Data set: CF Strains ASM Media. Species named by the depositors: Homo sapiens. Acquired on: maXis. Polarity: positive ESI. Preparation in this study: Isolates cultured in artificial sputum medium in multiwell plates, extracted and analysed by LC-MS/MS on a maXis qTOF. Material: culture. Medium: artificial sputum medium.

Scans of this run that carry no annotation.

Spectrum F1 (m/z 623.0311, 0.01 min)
Masse 623.0310 Int. 966, Masse 558.0151 Int. 398, Masse 540.0060 Int. 999, Masse 478.9914 Int. 129, Masse 477.9890 Int. 327, Masse 475.9934 Int. 139, Masse 455.9899 Int. 216, Masse 393.9673 Int. 289, Masse 351.9595 Int. 146, Masse 267.9450 Int. 120

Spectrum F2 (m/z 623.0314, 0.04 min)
Masse 623.0314 Int. 999, Masse 558.0157 Int. 371, Masse 540.0056 Int. 853, Masse 477.9893 Int. 303, Masse 475.9887 Int. 154, Masse 455.9900 Int. 194, Masse 415.9705 Int. 115, Masse 413.9776 Int. 106, Masse 393.9691 Int. 170, Masse 289.9421 Int. 115

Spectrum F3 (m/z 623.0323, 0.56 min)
Masse 623.0334 Int. 999, Masse 558.0188 Int. 486, Masse 541.0048 Int. 131, Masse 540.0051 Int. 975, Masse 477.9884 Int. 250, Masse 475.9929 Int. 194, Masse 457.9783 Int. 120, Masse 413.9757 Int. 124, Masse 393.9675 Int. 194, Masse 351.9581 Int. 143

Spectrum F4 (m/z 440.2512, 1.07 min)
Masse 374.8645 Int. 134, Masse 244.1278 Int. 999, Masse 229.1129 Int. 134, Masse 227.0979 Int. 130, Masse 203.1844 Int. 185, Masse 183.1095 Int. 162, Masse 170.1325 Int. 144, Masse 152.9950 Int. 141, Masse 130.0676 Int. 148, Masse 126.0680 Int. 174

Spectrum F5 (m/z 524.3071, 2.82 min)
Masse 373.1672 Int. 222, Masse 315.1789 Int. 250, Masse 314.1729 Int. 999, Masse 242.1533 Int. 280, Masse 217.1169 Int. 644, Masse 215.1375 Int. 263, Masse 211.1456 Int. 520, Masse 195.1140 Int. 227, Masse 185.1040 Int. 335, Masse 183.1516 Int. 339

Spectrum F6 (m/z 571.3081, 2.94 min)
Masse 243.1353 Int. 299, Masse 231.1143 Int. 111, Masse 230.1135 Int. 999, Masse 225.1246 Int. 123, Masse 216.1401 Int. 132, Masse 215.1370 Int. 438, Masse 214.0938 Int. 101, Masse 213.0856 Int. 159, Masse 197.1298 Int. 101, Masse 133.0612 Int. 184

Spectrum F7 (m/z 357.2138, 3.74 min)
Masse 355.0649 Int. 281, Masse 273.0863 Int. 224, Masse 263.0229 Int. 136, Masse 262.0200 Int. 212, Masse 261.0225 Int. 999, Masse 202.1131 Int. 139, Masse 197.0589 Int. 288, Masse 166.0863 Int. 196, Masse 164.0864 Int. 129, Masse 152.9992 Int. 171

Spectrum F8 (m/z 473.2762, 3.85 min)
Masse 376.2196 Int. 238, Masse 229.1520 Int. 999, Masse 218.1369 Int. 145, Masse 217.1339 Int. 473, Masse 183.1512 Int. 151, Masse 183.0344 Int. 151, Masse 167.0432 Int. 246, Masse 131.0057 Int. 151, Masse 120.0820 Int. 507, Masse 86.0949 Int. 143

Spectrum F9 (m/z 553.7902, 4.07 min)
Masse 418.2434 Int. 155, Masse 418.1984 Int. 526, Masse 329.1958 Int. 155, Masse 328.1898 Int. 406, Masse 247.1466 Int. 210, Masse 230.1147 Int. 160, Masse 229.1185 Int. 999, Masse 201.1226 Int. 692, Masse 147.0771 Int. 577, Masse 130.0491 Int. 474

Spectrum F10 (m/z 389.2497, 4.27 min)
Masse 389.2492 Int. 999, Masse 273.0225 Int. 109, Masse 264.0129 Int. 134, Masse 206.0592 Int. 104, Masse 161.0198 Int. 109, Masse 149.0208 Int. 158, Masse 143.0916 Int. 115, Masse 131.0061 Int. 110, Masse 123.1170 Int. 101, Masse 98.0893 Int. 123

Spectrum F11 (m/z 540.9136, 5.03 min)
Masse 540.9193 Int. 346, Masse 538.9151 Int. 188, Masse 382.0316 Int. 358, Masse 381.0308 Int. 563, Masse 379.0310 Int. 839, Masse 354.9441 Int. 999, Masse 353.9487 Int. 257, Masse 352.9461 Int. 370, Masse 210.0695 Int. 480, Masse 153.0007 Int. 194

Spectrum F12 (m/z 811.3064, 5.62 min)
Masse 427.1332 Int. 189, Masse 426.1365 Int. 403, Masse 425.1349 Int. 999, Masse 419.3973 Int. 47, Masse 409.1595 Int. 78, Masse 295.2030 Int. 48, Masse 265.1157 Int. 48, Masse 263.9938 Int. 67, Masse 238.1490 Int. 43, Masse 211.1497 Int. 52

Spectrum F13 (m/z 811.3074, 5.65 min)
Masse 489.3182 Int. 41, Masse 427.1373 Int. 142, Masse 426.2126 Int. 67, Masse 426.1372 Int. 206, Masse 425.1364 Int. 999, Masse 409.1610 Int. 73, Masse 308.9000 Int. 36, Masse 305.0515 Int. 40, Masse 194.0799 Int. 36, Masse 184.0721 Int. 35

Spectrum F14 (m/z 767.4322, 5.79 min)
Masse 748.4384 Int. 50, Masse 620.3585 Int. 51, Masse 455.1951 Int. 65, Masse 454.1876 Int. 257, Masse 453.2356 Int. 105, Masse 453.1881 Int. 999, Masse 376.9539 Int. 54, Masse 338.2383 Int. 110, Masse 337.2362 Int. 185, Masse 336.2336 Int. 67

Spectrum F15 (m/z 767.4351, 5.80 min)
Masse 670.5590 Int. 73, Masse 456.2203 Int. 64, Masse 454.1900 Int. 282, Masse 453.2583 Int. 98, Masse 453.1876 Int. 999, Masse 409.0485 Int. 62, Masse 337.2340 Int. 277, Masse 335.2168 Int. 74, Masse 331.7589 Int. 69, Masse 124.0364 Int. 76

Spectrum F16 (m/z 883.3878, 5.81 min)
Masse 679.2088 Int. 80, Masse 541.2993 Int. 78, Masse 538.1359 Int. 103, Masse 458.7285 Int. 87, Masse 454.1922 Int. 260, Masse 453.2868 Int. 80, Masse 453.1892 Int. 999, Masse 343.2805 Int. 80, Masse 148.0591 Int. 77, Masse 129.0563 Int. 104

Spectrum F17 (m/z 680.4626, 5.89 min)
Masse 680.4611 Int. 999, Masse 622.0206 Int. 328, Masse 471.1404 Int. 293, Masse 350.1497 Int. 298, Masse 349.2167 Int. 343, Masse 291.1895 Int. 273, Masse 216.1205 Int. 268, Masse 211.1436 Int. 262, Masse 164.9812 Int. 308, Masse 112.0555 Int. 262

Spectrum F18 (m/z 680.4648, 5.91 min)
Masse 411.1613 Int. 448, Masse 372.2136 Int. 463, Masse 369.1727 Int. 456, Masse 367.2509 Int. 463, Masse 365.1297 Int. 602, Masse 359.2107 Int. 522, Masse 351.1596 Int. 999, Masse 337.2372 Int. 712, Masse 307.2321 Int. 448, Masse 176.8693 Int. 456

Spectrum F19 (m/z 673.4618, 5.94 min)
Masse 360.2187 Int. 373, Masse 359.2172 Int. 999, Masse 358.2047 Int. 116, Masse 357.2024 Int. 188, Masse 342.2068 Int. 194, Masse 341.2051 Int. 530, Masse 337.2304 Int. 96, Masse 335.2237 Int. 86, Masse 333.9852 Int. 136, Masse 320.9962 Int. 78

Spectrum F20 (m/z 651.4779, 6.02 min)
Masse 485.1410 Int. 128, Masse 467.9489 Int. 133, Masse 354.2386 Int. 124, Masse 338.2413 Int. 283, Masse 337.2355 Int. 830, Masse 337.0915 Int. 126, Masse 336.2657 Int. 139, Masse 336.2222 Int. 675, Masse 335.2169 Int. 999, Masse 254.0443 Int. 151

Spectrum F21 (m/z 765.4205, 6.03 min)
Masse 689.1392 Int. 103, Masse 454.1902 Int. 588, Masse 453.1853 Int. 999, Masse 436.9225 Int. 110, Masse 335.2194 Int. 271, Masse 261.1043 Int. 103, Masse 237.7532 Int. 108, Masse 213.2024 Int. 103, Masse 142.9423 Int. 102, Masse 120.0833 Int. 107

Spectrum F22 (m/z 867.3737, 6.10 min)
Masse 455.1660 Int. 102, Masse 454.1708 Int. 241, Masse 453.1671 Int. 999, Masse 438.1952 Int. 39, Masse 437.1954 Int. 49, Masse 136.0751 Int. 31

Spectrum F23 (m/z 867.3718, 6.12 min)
Masse 459.1841 Int. 40, Masse 456.1710 Int. 47, Masse 455.2291 Int. 37, Masse 455.1631 Int. 128, Masse 454.1683 Int. 336, Masse 453.1666 Int. 999, Masse 453.0199 Int. 41, Masse 452.2290 Int. 63, Masse 450.2317 Int. 37, Masse 437.1924 Int. 97

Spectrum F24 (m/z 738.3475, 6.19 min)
Masse 695.4687 Int. 92, Masse 680.3595 Int. 82, Masse 661.0751 Int. 92, Masse 644.0755 Int. 104, Masse 560.8087 Int. 85, Masse 439.1952 Int. 172, Masse 438.2010 Int. 192, Masse 437.1922 Int. 999, Masse 225.8065 Int. 80, Masse 133.0867 Int. 87

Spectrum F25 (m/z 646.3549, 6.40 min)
Masse 337.2355 Int. 719, Masse 337.1099 Int. 177, Masse 335.2316 Int. 293, Masse 334.2128 Int. 198, Masse 313.2766 Int. 999, Masse 283.0121 Int. 193, Masse 267.1976 Int. 200, Masse 247.0594 Int. 205, Masse 175.0369 Int. 203, Masse 162.0769 Int. 573

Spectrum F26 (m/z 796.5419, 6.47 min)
Masse 796.5501 Int. 999, Masse 657.9197 Int. 283, Masse 451.1769 Int. 265, Masse 371.1676 Int. 336, Masse 337.2376 Int. 296, Masse 279.1893 Int. 274, Masse 215.0788 Int. 314, Masse 214.1061 Int. 358, Masse 158.0771 Int. 318, Masse 129.9883 Int. 256

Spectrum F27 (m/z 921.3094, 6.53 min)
Masse 906.7165 Int. 98, Masse 803.9938 Int. 97, Masse 731.0771 Int. 111, Masse 505.7094 Int. 110, Masse 459.3155 Int. 103, Masse 322.2675 Int. 135, Masse 301.2936 Int. 153, Masse 300.2871 Int. 781, Masse 283.2829 Int. 189, Masse 282.2768 Int. 999

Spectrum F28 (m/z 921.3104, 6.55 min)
Masse 630.5540 Int. 76, Masse 322.2723 Int. 215, Masse 301.2979 Int. 75, Masse 300.2872 Int. 267, Masse 284.2906 Int. 134, Masse 283.2830 Int. 104, Masse 282.3366 Int. 84, Masse 282.2776 Int. 999, Masse 220.7477 Int. 71, Masse 82.8810 Int. 70

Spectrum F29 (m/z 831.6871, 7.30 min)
Masse 831.6835 Int. 212, Masse 829.6897 Int. 147, Masse 828.6937 Int. 171, Masse 577.5219 Int. 200, Masse 283.0195 Int. 185, Masse 185.0757 Int. 137, Masse 184.0972 Int. 214, Masse 184.0719 Int. 999, Masse 142.0310 Int. 154, Masse 132.9718 Int. 176

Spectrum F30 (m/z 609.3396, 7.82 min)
Masse 609.3399 Int. 999, Masse 459.2477 Int. 87, Masse 338.2129 Int. 91, Masse 326.3032 Int. 78, Masse 322.2654 Int. 78, Masse 316.1284 Int. 81, Masse 310.2431 Int. 81, Masse 293.8109 Int. 81, Masse 188.0680 Int. 77, Masse 155.1392 Int. 81

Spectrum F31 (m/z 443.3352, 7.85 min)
Masse 443.3342 Int. 999, Masse 340.3229 Int. 282, Masse 289.0264 Int. 159, Masse 224.9441 Int. 154, Masse 142.0264 Int. 154, Masse 138.1001 Int. 154, Masse 125.0013 Int. 157, Masse 120.0574 Int. 159, Masse 119.0921 Int. 199, Masse 102.0905 Int. 181

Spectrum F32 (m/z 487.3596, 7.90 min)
Masse 487.3624 Int. 999, Masse 485.4343 Int. 158, Masse 485.3029 Int. 182, Masse 484.3706 Int. 160, Masse 340.3217 Int. 120, Masse 229.0894 Int. 132, Masse 226.7660 Int. 132, Masse 201.1325 Int. 151, Masse 149.1348 Int. 122, Masse 82.9480 Int. 153

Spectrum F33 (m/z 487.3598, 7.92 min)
Masse 487.3618 Int. 999, Masse 476.4195 Int. 101, Masse 401.2500 Int. 87, Masse 399.3092 Int. 95, Masse 306.1705 Int. 89, Masse 296.3240 Int. 86, Masse 280.1999 Int. 94, Masse 265.1155 Int. 84, Masse 209.1296 Int. 161, Masse 199.0209 Int. 92

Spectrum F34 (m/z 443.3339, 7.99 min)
Masse 443.3335 Int. 999, Masse 375.3305 Int. 128, Masse 339.1127 Int. 122, Masse 335.1609 Int. 135, Masse 281.1956 Int. 161, Masse 219.0941 Int. 122, Masse 182.9429 Int. 187, Masse 156.0765 Int. 119, Masse 107.0829 Int. 126, Masse 107.0479 Int. 145

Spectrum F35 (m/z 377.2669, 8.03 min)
Masse 377.2646 Int. 666, Masse 354.9234 Int. 430, Masse 182.0821 Int. 999, Masse 162.1011 Int. 451, Masse 147.1219 Int. 444, Masse 145.1011 Int. 638, Masse 131.0874 Int. 444, Masse 131.0010 Int. 458, Masse 95.0847 Int. 444, Masse 91.0542 Int. 839

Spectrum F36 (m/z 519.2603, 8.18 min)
Masse 519.2606 Int. 999, Masse 516.0932 Int. 80, Masse 463.3292 Int. 72, Masse 370.2375 Int. 72, Masse 272.1003 Int. 82, Masse 264.1938 Int. 73, Masse 251.0717 Int. 78, Masse 251.0443 Int. 133, Masse 242.2834 Int. 70, Masse 219.9718 Int. 72

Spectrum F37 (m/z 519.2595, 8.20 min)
Masse 519.2596 Int. 999, Masse 423.3671 Int. 82, Masse 363.1632 Int. 95, Masse 345.1241 Int. 82, Masse 321.1634 Int. 91, Masse 307.1064 Int. 110, Masse 265.2642 Int. 95, Masse 199.0042 Int. 79, Masse 102.0904 Int. 88, Masse 95.0886 Int. 80

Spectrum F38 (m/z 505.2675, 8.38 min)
Masse 503.3890 Int. 198, Masse 265.2708 Int. 173, Masse 264.2592 Int. 141, Masse 164.0685 Int. 131, Masse 138.0501 Int. 214, Masse 136.0519 Int. 999, Masse 124.1101 Int. 133, Masse 107.0911 Int. 128, Masse 95.0886 Int. 141, Masse 83.0784 Int. 131

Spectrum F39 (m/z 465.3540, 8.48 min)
Masse 465.3522 Int. 999, Masse 463.3881 Int. 147, Masse 369.3510 Int. 146, Masse 368.3560 Int. 690, Masse 353.2414 Int. 114, Masse 328.3228 Int. 117, Masse 318.3482 Int. 119, Masse 311.2928 Int. 143, Masse 183.0584 Int. 125, Masse 85.0651 Int. 127

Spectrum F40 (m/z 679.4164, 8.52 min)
Masse 679.4172 Int. 999, Masse 677.3925 Int. 170, Masse 380.2802 Int. 135, Masse 379.2805 Int. 420, Masse 353.2657 Int. 642, Masse 343.1772 Int. 136, Masse 325.2707 Int. 178, Masse 321.2369 Int. 307, Masse 237.1131 Int. 129, Masse 184.0752 Int. 194

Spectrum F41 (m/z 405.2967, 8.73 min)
Masse 264.2697 Int. 606, Masse 184.0725 Int. 925, Masse 177.1231 Int. 565, Masse 174.1384 Int. 516, Masse 159.1180 Int. 614, Masse 130.0630 Int. 672, Masse 126.8593 Int. 500, Masse 121.0670 Int. 999, Masse 93.0910 Int. 508, Masse 91.0520 Int. 491

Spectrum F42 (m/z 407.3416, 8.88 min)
Masse 407.3407 Int. 999, Masse 291.1760 Int. 42, Masse 264.2669 Int. 66, Masse 251.2007 Int. 33, Masse 184.0732 Int. 48, Masse 182.0836 Int. 67, Masse 167.0996 Int. 38, Masse 161.1231 Int. 41, Masse 127.1214 Int. 34, Masse 125.0039 Int. 41

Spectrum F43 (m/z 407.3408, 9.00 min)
Masse 407.3402 Int. 999, Masse 362.3325 Int. 83, Masse 264.2717 Int. 80, Masse 239.0948 Int. 79, Masse 224.0208 Int. 80, Masse 195.0912 Int. 160, Masse 112.1126 Int. 84, Masse 109.0980 Int. 96, Masse 105.0716 Int. 159, Masse 96.9352 Int. 80

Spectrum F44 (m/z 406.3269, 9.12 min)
Masse 377.1772 Int. 685, Masse 360.3215 Int. 999, Masse 289.1172 Int. 674, Masse 250.9329 Int. 732, Masse 184.0764 Int. 837, Masse 183.0880 Int. 767, Masse 182.0768 Int. 929, Masse 165.1626 Int. 639, Masse 99.0464 Int. 964, Masse 77.8825 Int. 906

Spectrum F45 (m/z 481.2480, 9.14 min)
Masse 481.2458 Int. 999, Masse 465.3164 Int. 90, Masse 425.1855 Int. 190, Masse 424.3250 Int. 93, Masse 411.3390 Int. 102, Masse 292.2373 Int. 98, Masse 215.0437 Int. 85, Masse 209.0778 Int. 94, Masse 175.8478 Int. 81, Masse 110.0968 Int. 81

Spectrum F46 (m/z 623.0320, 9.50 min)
Masse 623.0312 Int. 999, Masse 558.0165 Int. 246, Masse 540.0050 Int. 737, Masse 477.9879 Int. 282, Masse 455.9855 Int. 231, Masse 415.9709 Int. 197, Masse 413.9809 Int. 172, Masse 393.9731 Int. 158, Masse 264.2694 Int. 221, Masse 260.1686 Int. 139

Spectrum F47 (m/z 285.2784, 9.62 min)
Masse 214.0846 Int. 81, Masse 200.0739 Int. 83, Masse 189.0719 Int. 81, Masse 188.0700 Int. 333, Masse 187.0593 Int. 276, Masse 186.0551 Int. 999, Masse 175.0635 Int. 925, Masse 162.0533 Int. 108, Masse 147.0695 Int. 236, Masse 146.0610 Int. 181

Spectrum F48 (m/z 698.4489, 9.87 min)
Masse 696.5548 Int. 149, Masse 696.4848 Int. 119, Masse 311.3011 Int. 124, Masse 261.1678 Int. 124, Masse 229.1369 Int. 130, Masse 203.1255 Int. 267, Masse 200.1196 Int. 315, Masse 193.1393 Int. 122, Masse 184.0741 Int. 999, Masse 87.0429 Int. 340

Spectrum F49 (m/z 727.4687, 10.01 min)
Masse 727.4644 Int. 321, Masse 725.5591 Int. 191, Masse 686.4319 Int. 188, Masse 590.5117 Int. 289, Masse 589.5151 Int. 387, Masse 359.2012 Int. 205, Masse 341.1913 Int. 205, Masse 203.1274 Int. 402, Masse 200.1191 Int. 338, Masse 184.0739 Int. 999

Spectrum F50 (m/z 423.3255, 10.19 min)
Masse 423.3252 Int. 999, Masse 407.2954 Int. 147, Masse 335.2184 Int. 73, Masse 312.1580 Int. 75, Masse 267.1132 Int. 74, Masse 158.1528 Int. 116, Masse 157.1079 Int. 137, Masse 156.1002 Int. 70, Masse 138.0871 Int. 68, Masse 132.1024 Int. 72

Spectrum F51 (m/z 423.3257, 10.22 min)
Masse 423.3247 Int. 999, Masse 394.2686 Int. 79, Masse 381.4168 Int. 79, Masse 349.3471 Int. 83, Masse 194.1907 Int. 81, Masse 156.1023 Int. 249, Masse 138.0891 Int. 127, Masse 135.1123 Int. 79, Masse 114.9570 Int. 82, Masse 95.0848 Int. 81

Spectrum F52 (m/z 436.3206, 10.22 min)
Masse 436.3188 Int. 999, Masse 434.3504 Int. 93, Masse 418.3555 Int. 73, Masse 417.3722 Int. 78, Masse 407.3935 Int. 73, Masse 406.2628 Int. 68, Masse 394.3219 Int. 68, Masse 247.7691 Int. 72, Masse 179.9733 Int. 82, Masse 86.1005 Int. 88

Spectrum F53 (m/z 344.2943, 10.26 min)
Masse 344.2957 Int. 999, Masse 330.2758 Int. 115, Masse 329.2664 Int. 118, Masse 328.2646 Int. 342, Masse 324.8219 Int. 111, Masse 288.2292 Int. 103, Masse 244.1791 Int. 105, Masse 216.0973 Int. 110, Masse 184.0761 Int. 105, Masse 147.0665 Int. 105

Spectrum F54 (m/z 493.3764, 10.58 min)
Masse 452.3308 Int. 168, Masse 451.3319 Int. 128, Masse 434.3246 Int. 213, Masse 433.3217 Int. 358, Masse 406.3174 Int. 134, Masse 405.3266 Int. 999, Masse 253.0631 Int. 147, Masse 135.1158 Int. 126, Masse 123.1369 Int. 136, Masse 104.8871 Int. 130

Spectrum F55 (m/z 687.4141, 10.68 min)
Masse 687.4128 Int. 999, Masse 685.4436 Int. 219, Masse 619.5201 Int. 181, Masse 549.4833 Int. 501, Masse 429.2247 Int. 211, Masse 288.1486 Int. 161, Masse 280.2673 Int. 186, Masse 237.2267 Int. 181, Masse 233.2237 Int. 175, Masse 205.1047 Int. 167

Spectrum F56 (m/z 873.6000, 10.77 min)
Masse 871.6000 Int. 244, Masse 870.6672 Int. 227, Masse 273.1895 Int. 356, Masse 264.1741 Int. 208, Masse 244.1663 Int. 258, Masse 233.1744 Int. 283, Masse 215.1425 Int. 999, Masse 186.1196 Int. 600, Masse 175.1337 Int. 317, Masse 117.0881 Int. 331

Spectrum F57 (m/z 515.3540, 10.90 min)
Masse 515.3524 Int. 999, Masse 513.4344 Int. 206, Masse 512.5116 Int. 290, Masse 470.3169 Int. 180, Masse 469.3548 Int. 167, Masse 304.9861 Int. 190, Masse 256.2624 Int. 180, Masse 206.1566 Int. 167, Masse 173.1173 Int. 167, Masse 95.0849 Int. 180

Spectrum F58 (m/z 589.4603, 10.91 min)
Masse 587.5489 Int. 999, Masse 587.3792 Int. 99, Masse 554.6354 Int. 129, Masse 546.4219 Int. 102, Masse 545.3630 Int. 245, Masse 311.1965 Int. 96, Masse 310.3242 Int. 92, Masse 282.2769 Int. 97, Masse 264.2693 Int. 191, Masse 123.1204 Int. 102

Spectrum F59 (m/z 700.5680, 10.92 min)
Masse 502.4993 Int. 143, Masse 265.2749 Int. 294, Masse 264.2704 Int. 999, Masse 252.2654 Int. 222, Masse 234.1712 Int. 151, Masse 213.0576 Int. 143, Masse 184.0731 Int. 944, Masse 157.1264 Int. 141, Masse 125.0013 Int. 163, Masse 86.0931 Int. 151

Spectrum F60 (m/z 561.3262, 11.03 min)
Masse 561.3273 Int. 628, Masse 559.5168 Int. 999, Masse 559.3809 Int. 601, Masse 518.8248 Int. 149, Masse 515.3145 Int. 185, Masse 327.3384 Int. 144, Masse 310.3109 Int. 351, Masse 282.2835 Int. 171, Masse 264.2661 Int. 261, Masse 97.0997 Int. 142
